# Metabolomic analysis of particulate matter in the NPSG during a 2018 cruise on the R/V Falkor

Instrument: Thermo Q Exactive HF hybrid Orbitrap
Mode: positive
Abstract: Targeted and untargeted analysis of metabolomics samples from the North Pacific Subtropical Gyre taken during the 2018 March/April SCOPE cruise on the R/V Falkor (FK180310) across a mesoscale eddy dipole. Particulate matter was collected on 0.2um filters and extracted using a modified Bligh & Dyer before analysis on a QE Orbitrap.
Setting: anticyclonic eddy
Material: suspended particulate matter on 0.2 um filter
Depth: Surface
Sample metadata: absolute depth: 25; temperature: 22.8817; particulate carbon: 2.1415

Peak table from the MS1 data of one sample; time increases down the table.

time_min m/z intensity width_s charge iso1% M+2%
10.96 241.004 4.5e4 5 - - -
10.96 177.055 4.2e4 5 - - -
10.96 434.275 4.1e4 9 - - -
11.01 91.055 2.6e5 464 - - -
11.01 226.144 4.8e4 10 - - -
11.02 84.012 2.2e5 192 - - -
11.02 372.190 1.6e5 12 - - -
11.02 276.181 1.1e5 188 - - -
11.02 95.050 8.7e4 14 - - -
11.02 162.076 6.8e4 14 - - -
11.02 280.176 6.6e4 109 - - -
11.02 408.259 5.5e4 24 - - -
11.02 167.143 4.7e4 14 - - -
11.04 81.070 9.6e4 331 - - -
11.04 115.958 4.9e4 8 - - -
11.04 85.029 4.1e4 6 - - -
11.07 151.148 7.1e4 126 - - -
11.07 418.243 5.9e4 115 - - -
11.07 264.180 5.0e4 10 - - -
11.07 184.105 5.0e4 12 - - -
11.08 183.138 6.2e4 202 - - -
11.08 153.127 5.6e4 54 - - -
11.10 149.132 5.6e4 80 - - -
11.10 308.990 4.1e4 12 - - -
11.11 99.044 2.8e5 202 - - -
11.11 134.045 2.5e5 15 - - -
11.11 173.992 8.3e4 207 - - -
11.11 238.067 6.2e4 9 - - -
11.11 275.149 5.7e4 35 - - -
11.11 191.107 5.5e4 105 - - -
11.11 84.081 5.4e4 20 - - -
11.11 169.069 5.3e4 8 - - -
11.11 319.195 4.0e4 13 - - -
11.13 244.154 1.2e5 221 - - -
11.13 88.040 9.0e4 24 - - -
11.13 130.967 5.0e4 10 - - -
11.13 378.249 5.0e4 14 - - -
11.14 95.049 8.2e4 7 - - -
11.14 283.283 4.7e4 14 - - -
11.16 151.112 1.2e5 208 - - -
